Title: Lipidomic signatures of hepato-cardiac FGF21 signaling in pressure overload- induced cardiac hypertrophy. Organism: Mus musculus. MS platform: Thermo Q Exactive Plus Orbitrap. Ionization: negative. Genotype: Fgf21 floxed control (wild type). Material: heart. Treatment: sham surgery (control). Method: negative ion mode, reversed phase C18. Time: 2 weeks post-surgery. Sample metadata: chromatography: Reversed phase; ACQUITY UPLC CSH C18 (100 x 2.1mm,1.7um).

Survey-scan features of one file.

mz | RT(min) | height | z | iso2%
609.019 | 5.88 | 6.2e4 | - | -
218.988 | 5.89 | 1.6e5 | - | -
215.845 | 5.89 | 1.2e5 | - | -
245.004 | 5.89 | 9.1e4 | - | -
499.040 | 5.89 | 7.3e4 | - | -
365.005 | 5.89 | 6.6e4 | - | -
543.010 | 5.89 | 6.2e4 | - | -
335.014 | 5.90 | 7.1e4 | - | -
776.524 | 5.90 | 6.8e4 | - | -
403.002 | 5.90 | 6.2e4 | - | -
449.024 | 5.91 | 8.1e4 | - | -
803.555 | 5.91 | 6.8e4 | - | -
348.993 | 5.91 | 6.6e4 | - | -
790.540 | 5.93 | 1.7e5 | 1 | -
295.001 | 5.93 | 7.7e4 | - | -
297.017 | 5.93 | 7.4e4 | - | -
201.940 | 5.93 | 6.4e4 | - | -
283.021 | 5.93 | 6.3e4 | - | -
245.004 | 5.95 | 7.4e4 | - | -
563.034 | 5.95 | 7.0e4 | - | -
443.016 | 5.95 | 6.5e4 | - | -
762.530 | 5.95 | 6.3e4 | - | -
895.552 | 5.96 | 8.9e4 | - | -
230.988 | 5.96 | 8.1e4 | - | -
817.537 | 5.96 | 6.9e4 | - | -
629.062 | 5.96 | 6.1e4 | - | -
351.046 | 5.96 | 6.1e4 | - | -
940.538 | 5.97 | 1.4e5 | 1 | -
257.005 | 5.97 | 9.1e4 | - | -
525.056 | 5.97 | 6.7e4 | - | -
647.053 | 5.97 | 6.3e4 | - | -
974.493 | 5.98 | 2.2e5 | - | -
766.541 | 5.98 | 1.6e5 | - | -
273.017 | 5.98 | 1.3e5 | - | -
861.576 | 5.98 | 6.7e4 | - | -
693.038 | 5.98 | 6.4e4 | - | -
214.993 | 5.99 | 1.2e5 | - | -
894.549 | 5.99 | 1.2e5 | - | -
885.551 | 6.01 | 1.8e5 | 1 | -
285.017 | 6.01 | 6.4e4 | - | -
816.533 | 6.02 | 9.6e4 | - | -
796.515 | 6.02 | 8.6e4 | 1 | -
230.988 | 6.02 | 8.2e4 | - | -
367.021 | 6.02 | 7.3e4 | - | -
773.525 | 6.02 | 6.8e4 | 1 | -
239.014 | 6.02 | 6.1e4 | - | -
169.086 | 6.03 | 7.6e4 | - | -
766.522 | 6.03 | 6.6e4 | - | -
341.004 | 6.04 | 1.3e5 | - | -
499.021 | 6.04 | 7.9e4 | - | -
571.041 | 6.04 | 7.1e4 | - | -
897.551 | 6.05 | 9.1e4 | 1 | -
271.001 | 6.05 | 6.9e4 | - | -
517.031 | 6.05 | 6.3e4 | - | -
224.998 | 6.05 | 6.1e4 | - | -
247.000 | 6.06 | 1.3e5 | - | -
276.992 | 6.06 | 9.9e4 | - | -
808.515 | 6.07 | 1.2e5 | 1 | -
245.004 | 6.07 | 7.9e4 | - | -
888.577 | 6.07 | 6.7e4 | 1 | -
784.551 | 6.09 | 8.1e4 | - | -
477.018 | 6.09 | 6.6e4 | - | -
229.861 | 6.10 | 8.0e4 | - | -
840.568 | 6.11 | 6.7e4 | - | -
911.438 | 6.12 | 1.8e5 | - | -
832.551 | 6.13 | 1.6e5 | 1 | -
337.030 | 6.13 | 1.1e5 | - | -
245.004 | 6.13 | 9.6e4 | - | -
385.031 | 6.13 | 7.5e4 | - | -
385.011 | 6.13 | 7.1e4 | - | -
255.006 | 6.13 | 6.5e4 | - | -
961.454 | 6.14 | 1.0e5 | - | -
154.991 | 6.15 | 7.8e4 | - | -
303.008 | 6.15 | 7.1e4 | - | -
243.914 | 6.15 | 6.5e4 | - | -
365.005 | 6.15 | 6.4e4 | - | -
910.440 | 6.15 | 6.3e4 | - | -
491.342 | 6.16 | 1.7e5 | 1 | -
353.025 | 6.16 | 1.2e5 | - | -
912.442 | 6.16 | 8.5e4 | - | -
173.002 | 6.16 | 6.4e4 | - | -
344.999 | 6.16 | 6.3e4 | - | -
926.593 | 6.17 | 1.6e5 | 1 | -
222.999 | 6.17 | 1.3e5 | - | -
215.845 | 6.18 | 2.7e5 | - | -
199.850 | 6.18 | 1.7e5 | - | -
287.904 | 6.18 | 1.1e5 | - | -
212.997 | 6.19 | 1.0e5 | - | -
377.005 | 6.19 | 6.8e4 | - | -
336.994 | 6.19 | 6.1e4 | - | -
537.330 | 6.20 | 1.5e5 | - | -
230.988 | 6.20 | 9.1e4 | - | -
641.359 | 6.20 | 8.1e4 | - | -
417.017 | 6.20 | 7.9e4 | - | -
243.953 | 6.20 | 7.0e4 | - | -
397.011 | 6.20 | 6.4e4 | - | -
359.846 | 6.21 | 1.0e5 | - | -
515.015 | 6.21 | 8.8e4 | - | -
210.916 | 6.21 | 7.2e4 | - | -
274.996 | 6.21 | 6.7e4 | - | -
259.901 | 6.23 | 2.3e5 | - | -
820.551 | 6.23 | 1.8e5 | - | -
332.827 | 6.23 | 1.8e5 | - | -
301.956 | 6.23 | 1.5e5 | - | -
298.866 | 6.23 | 8.2e4 | - | -
202.856 | 6.24 | 1.8e5 | - | -
256.906 | 6.24 | 8.0e4 | - | -
356.908 | 6.24 | 7.1e4 | - | -
555.029 | 6.24 | 6.4e4 | - | -
220.887 | 6.25 | 1.4e5 | - | -
314.861 | 6.25 | 1.2e5 | - | -
157.900 | 6.25 | 1.2e5 | - | -
161.912 | 6.25 | 1.2e5 | - | -
349.014 | 6.25 | 1.0e5 | - | -
212.997 | 6.25 | 1.0e5 | - | -
563.016 | 6.25 | 6.4e4 | - | -
340.860 | 6.26 | 1.8e5 | - | -
473.283 | 6.26 | 1.6e5 | 1 | -
343.853 | 6.26 | 1.2e5 | - | -
866.593 | 6.26 | 1.0e5 | - | -
821.555 | 6.26 | 9.5e4 | - | -
559.041 | 6.26 | 7.9e4 | - | -
845.427 | 6.26 | 7.5e4 | - | -
475.022 | 6.26 | 7.2e4 | - | -
445.032 | 6.26 | 7.1e4 | - | -
493.050 | 6.26 | 6.7e4 | - | -
673.052 | 6.26 | 6.5e4 | - | -
595.023 | 6.26 | 6.5e4 | - | -
923.439 | 6.28 | 2.4e5 | - | -
187.977 | 6.28 | 2.4e5 | - | -
862.434 | 6.28 | 2.1e5 | - | -
773.535 | 6.28 | 1.9e5 | - | -
847.535 | 6.28 | 1.9e5 | 1 | -
846.530 | 6.28 | 1.9e5 | - | -
325.185 | 6.28 | 1.8e5 | - | -
797.535 | 6.28 | 1.7e5 | - | -
311.169 | 6.28 | 1.7e5 | - | -
936.457 | 6.28 | 1.6e5 | - | -
465.018 | 6.28 | 1.2e5 | - | -
297.163 | 6.28 | 1.2e5 | - | -
433.012 | 6.28 | 1.1e5 | - | -
183.933 | 6.28 | 1.0e5 | - | -
511.040 | 6.28 | 9.3e4 | - | -
367.004 | 6.28 | 9.1e4 | - | -
525.019 | 6.28 | 8.3e4 | - | -
575.016 | 6.28 | 7.2e4 | - | -
491.034 | 6.28 | 6.1e4 | - | -
206.972 | 6.30 | 2.6e5 | - | -
530.271 | 6.30 | 2.4e5 | - | -
902.594 | 6.30 | 2.1e5 | 1 | -
800.524 | 6.30 | 1.9e5 | - | -
152.996 | 6.30 | 1.5e5 | - | -
846.566 | 6.30 | 1.4e5 | - | -
176.997 | 6.30 | 1.2e5 | - | -
531.238 | 6.30 | 1.2e5 | - | -
766.541 | 6.30 | 1.2e5 | - | -
820.515 | 6.30 | 1.2e5 | - | -
512.282 | 6.30 | 1.1e5 | - | -
760.493 | 6.30 | 1.0e5 | - | -
183.006 | 6.30 | 9.1e4 | - | -
221.024 | 6.30 | 8.7e4 | - | -
445.012 | 6.30 | 7.7e4 | - | -
573.038 | 6.30 | 7.5e4 | - | -
559.022 | 6.30 | 7.2e4 | - | -
597.019 | 6.30 | 7.1e4 | - | -
168.991 | 6.30 | 6.5e4 | - | -
712.493 | 6.33 | 2.7e5 | - | -
694.482 | 6.33 | 1.9e5 | - | -
687.546 | 6.33 | 1.5e5 | - | -
215.013 | 6.33 | 9.2e4 | - | -
461.044 | 6.33 | 8.9e4 | - | -
199.001 | 6.33 | 7.9e4 | - | -
791.531 | 6.34 | 1.7e5 | - | -
579.028 | 6.34 | 1.1e5 | - | -
479.034 | 6.34 | 9.9e4 | - | -
918.548 | 6.36 | 2.0e5 | - | -
583.040 | 6.36 | 8.9e4 | - | -
867.551 | 6.37 | 2.5e5 | - | -
158.892 | 6.37 | 8.5e4 | - | -
198.941 | 6.37 | 7.3e4 | - | -
427.021 | 6.38 | 1.1e5 | - | -
849.747 | 6.39 | 1.6e5 | - | -
190.887 | 6.39 | 1.3e5 | - | -
203.940 | 6.39 | 1.1e5 | - | -
655.041 | 6.39 | 8.2e4 | - | -
233.004 | 6.40 | 1.9e5 | - | -
202.939 | 6.40 | 1.5e5 | - | -
1000.492 | 6.41 | 2.7e5 | - | -
904.513 | 6.41 | 2.2e5 | - | -
791.516 | 6.41 | 1.8e5 | - | -
868.555 | 6.41 | 1.8e5 | - | -
160.891 | 6.41 | 1.6e5 | - | -
834.568 | 6.41 | 1.6e5 | - | -
575.052 | 6.41 | 8.5e4 | - | -
212.518 | 6.41 | 7.5e4 | - | -
162.892 | 6.42 | 2.7e5 | - | -
808.552 | 6.42 | 1.9e5 | - | -
159.893 | 6.42 | 1.4e5 | - | -
383.015 | 6.42 | 1.1e5 | - | -
156.894 | 6.43 | 1.4e5 | - | -
483.009 | 6.44 | 1.1e5 | - | -
190.993 | 6.44 | 6.9e4 | - | -
611.034 | 6.45 | 9.7e4 | - | -
347.014 | 6.45 | 6.7e4 | - | -
625.049 | 6.46 | 9.9e4 | - | -
535.022 | 6.46 | 8.9e4 | - | -
569.024 | 6.46 | 8.3e4 | - | -
204.939 | 6.47 | 1.8e5 | - | -
222.999 | 6.47 | 1.5e5 | - | -
798.529 | 6.47 | 1.5e5 | - | -
579.028 | 6.47 | 1.1e5 | - | -
507.029 | 6.47 | 1.1e5 | - | -
281.005 | 6.47 | 9.5e4 | - | -
537.018 | 6.47 | 8.4e4 | - | -
595.023 | 6.47 | 8.2e4 | - | -
587.015 | 6.47 | 7.7e4 | - | -
515.052 | 6.47 | 7.1e4 | - | -
367.021 | 6.47 | 7.1e4 | - | -
918.444 | 6.48 | 2.4e5 | - | -
389.006 | 6.48 | 1.1e5 | - | -
501.037 | 6.48 | 1.0e5 | - | -
240.990 | 6.48 | 9.3e4 | - | -
413.006 | 6.48 | 7.4e4 | - | -
459.028 | 6.49 | 9.1e4 | - | -
559.021 | 6.49 | 8.8e4 | - | -
571.041 | 6.49 | 7.9e4 | - | -
453.018 | 6.49 | 6.9e4 | - | -
732.498 | 6.50 | 1.3e5 | - | -
365.005 | 6.50 | 9.9e4 | - | -
447.028 | 6.50 | 9.7e4 | - | -
427.041 | 6.50 | 8.2e4 | - | -
164.894 | 6.50 | 7.3e4 | - | -
379.021 | 6.50 | 7.1e4 | - | -
431.033 | 6.50 | 6.9e4 | - | -
319.039 | 6.50 | 6.7e4 | - | -
557.063 | 6.50 | 6.6e4 | - | -
401.043 | 6.51 | 9.7e4 | - | -
479.034 | 6.51 | 9.4e4 | - | -
245.004 | 6.51 | 9.0e4 | - | -
417.017 | 6.51 | 7.5e4 | - | -
255.026 | 6.51 | 7.5e4 | - | -
998.491 | 6.52 | 2.7e5 | - | -
355.020 | 6.52 | 1.5e5 | - | -
511.040 | 6.52 | 1.1e5 | - | -
716.504 | 6.52 | 9.9e4 | - | -
421.012 | 6.52 | 9.0e4 | - | -
190.887 | 6.52 | 8.9e4 | - | -
860.581 | 6.52 | 6.9e4 | - | -
187.097 | 6.52 | 6.8e4 | - | -
791.528 | 6.53 | 1.6e5 | - | -
291.007 | 6.53 | 1.4e5 | - | -
187.977 | 6.53 | 1.4e5 | - | -
633.037 | 6.53 | 8.6e4 | - | -
399.027 | 6.53 | 8.2e4 | - | -
381.000 | 6.53 | 8.0e4 | - | -
411.010 | 6.53 | 7.4e4 | - | -
623.034 | 6.53 | 6.8e4 | - | -
661.068 | 6.53 | 6.3e4 | - | -
297.017 | 6.53 | 6.3e4 | - | -
617.025 | 6.53 | 6.3e4 | - | -
607.059 | 6.53 | 6.2e4 | - | -
173.925 | 6.54 | 1.5e5 | - | -
451.039 | 6.54 | 1.1e5 | - | -
209.003 | 6.54 | 1.1e5 | - | -
487.021 | 6.54 | 9.9e4 | - | -
269.006 | 6.54 | 8.2e4 | - | -
467.034 | 6.54 | 7.8e4 | - | -
477.018 | 6.54 | 7.4e4 | - | -
284.997 | 6.54 | 7.3e4 | - | -
363.009 | 6.54 | 7.0e4 | - | -
481.030 | 6.54 | 6.3e4 | - | -
187.888 | 6.54 | 6.1e4 | - | -
822.567 | 6.56 | 1.6e5 | 1 | -
259.001 | 6.56 | 1.4e5 | - | -
198.941 | 6.56 | 8.8e4 | - | -
403.021 | 6.56 | 7.8e4 | - | -
491.034 | 6.56 | 7.7e4 | - | -
255.006 | 6.56 | 7.2e4 | - | -
195.006 | 6.56 | 7.2e4 | - | -
327.008 | 6.56 | 6.7e4 | - | -
289.012 | 6.57 | 1.1e5 | - | -
519.027 | 6.57 | 1.1e5 | - | -
229.009 | 6.57 | 1.0e5 | - | -
339.008 | 6.57 | 1.0e5 | - | -
230.988 | 6.57 | 7.8e4 | - | -
778.539 | 6.57 | 7.0e4 | - | -
499.021 | 6.57 | 7.0e4 | - | -
563.016 | 6.57 | 6.6e4 | - | -
317.023 | 6.57 | 6.2e4 | - | -
341.858 | 6.58 | 1.5e5 | - | -
273.017 | 6.58 | 1.3e5 | - | -
226.994 | 6.58 | 1.1e5 | - | -
469.029 | 6.58 | 1.0e5 | - | -
423.008 | 6.58 | 9.9e4 | - | -
401.006 | 6.58 | 9.8e4 | - | -
353.025 | 6.58 | 9.5e4 | - | -
340.860 | 6.58 | 9.4e4 | - | -
445.012 | 6.58 | 9.1e4 | - | -
194.988 | 6.58 | 9.0e4 | - | -
176.997 | 6.58 | 8.5e4 | - | -
173.002 | 6.58 | 8.1e4 | - | -
565.049 | 6.58 | 7.8e4 | - | -
391.002 | 6.58 | 7.4e4 | - | -
433.049 | 6.58 | 7.4e4 | - | -
276.992 | 6.58 | 7.1e4 | - | -
221.004 | 6.58 | 6.9e4 | - | -
271.001 | 6.58 | 6.8e4 | - | -
249.015 | 6.58 | 6.6e4 | - | -
657.039 | 6.58 | 6.1e4 | - | -
677.044 | 6.58 | 6.1e4 | - | -
816.555 | 6.59 | 1.9e5 | 1 | -
337.030 | 6.59 | 1.1e5 | - | -
746.505 | 6.59 | 1.1e5 | - | -
369.036 | 6.59 | 1.0e5 | - | -
561.037 | 6.59 | 1.0e5 | - | -
497.025 | 6.59 | 9.5e4 | - | -
593.043 | 6.59 | 9.3e4 | - | -
303.007 | 6.59 | 8.7e4 | - | -
197.002 | 6.59 | 8.7e4 | - | -
223.019 | 6.59 | 8.7e4 | - | -
866.548 | 6.59 | 8.1e4 | - | -
230.988 | 6.59 | 7.9e4 | - | -
263.015 | 6.59 | 7.9e4 | - | -
838.561 | 6.59 | 7.5e4 | - | -
451.003 | 6.59 | 6.9e4 | - | -
693.038 | 6.59 | 6.8e4 | - | -
655.061 | 6.59 | 6.6e4 | - | -
1025.507 | 6.60 | 1.9e5 | 1 | 21
342.856 | 6.60 | 1.3e5 | - | -
202.993 | 6.60 | 1.1e5 | - | -
419.033 | 6.60 | 1.0e5 | - | -
455.014 | 6.60 | 1.0e5 | - | -
257.005 | 6.60 | 9.8e4 | - | -
991.557 | 6.60 | 9.4e4 | - | -
253.010 | 6.60 | 8.2e4 | - | -
621.038 | 6.60 | 7.8e4 | - | -
271.021 | 6.60 | 7.1e4 | - | -
729.057 | 6.60 | 7.1e4 | - | -
305.023 | 6.61 | 1.0e5 | - | -
944.564 | 6.61 | 9.7e4 | 1 | -
267.006 | 6.61 | 9.2e4 | - | -
205.009 | 6.61 | 8.7e4 | - | -
435.028 | 6.61 | 8.1e4 | - | -
597.019 | 6.61 | 7.7e4 | - | -
397.012 | 6.61 | 6.7e4 | - | -
252.990 | 6.61 | 6.6e4 | - | -
645.020 | 6.61 | 6.1e4 | - | -
321.018 | 6.62 | 8.3e4 | - | -
301.012 | 6.62 | 7.6e4 | - | -
563.034 | 6.62 | 7.0e4 | - | -
336.993 | 6.62 | 6.7e4 | - | -
373.011 | 6.63 | 1.2e5 | - | -
405.018 | 6.63 | 1.2e5 | - | -
1024.508 | 6.63 | 1.1e5 | - | -
315.008 | 6.63 | 1.0e5 | - | -
750.509 | 6.63 | 8.0e4 | - | -
697.050 | 6.63 | 6.4e4 | - | -
990.554 | 6.64 | 1.4e5 | - | -
212.910 | 6.64 | 1.2e5 | - | -
332.998 | 6.64 | 1.1e5 | - | -
515.015 | 6.64 | 9.0e4 | - | -
182.986 | 6.64 | 6.9e4 | - | -
279.006 | 6.64 | 6.8e4 | - | -
707.054 | 6.64 | 6.4e4 | - | -
283.001 | 6.65 | 1.4e5 | - | -
351.009 | 6.65 | 1.3e5 | - | -
262.995 | 6.65 | 1.1e5 | - | -
333.019 | 6.65 | 1.1e5 | - | -
297.163 | 6.65 | 7.9e4 | - | -
216.992 | 6.65 | 7.4e4 | - | -
195.006 | 6.65 | 7.4e4 | - | -
358.996 | 6.65 | 6.8e4 | - | -
164.996 | 6.65 | 6.8e4 | - | -
286.996 | 6.65 | 6.6e4 | - | -
603.029 | 6.65 | 6.3e4 | - | -
219.004 | 6.66 | 8.5e4 | - | -
245.004 | 6.66 | 8.5e4 | - | -
265.011 | 6.66 | 8.5e4 | - | -
276.992 | 6.66 | 8.1e4 | - | -
539.035 | 6.66 | 8.0e4 | - | -
329.006 | 6.66 | 7.7e4 | - | -
244.985 | 6.66 | 6.7e4 | - | -
401.042 | 6.66 | 6.5e4 | - | -
335.014 | 6.66 | 6.3e4 | - | -
214.993 | 6.67 | 1.1e5 | - | -
248.999 | 6.67 | 8.6e4 | - | -
299.016 | 6.67 | 7.9e4 | - | -
174.998 | 6.67 | 6.8e4 | - | -
541.014 | 6.67 | 6.7e4 | - | -
287.013 | 6.67 | 6.6e4 | - | -
180.991 | 6.67 | 6.4e4 | - | -
838.541 | 6.68 | 1.7e5 | - | -
152.996 | 6.68 | 1.2e5 | - | -
529.031 | 6.68 | 1.1e5 | - | -
317.007 | 6.68 | 1.1e5 | - | -
308.998 | 6.68 | 1.0e5 | - | -
399.010 | 6.68 | 9.6e4 | - | -
822.530 | 6.68 | 8.1e4 | - | -
445.032 | 6.68 | 7.6e4 | - | -
521.044 | 6.68 | 6.9e4 | - | -
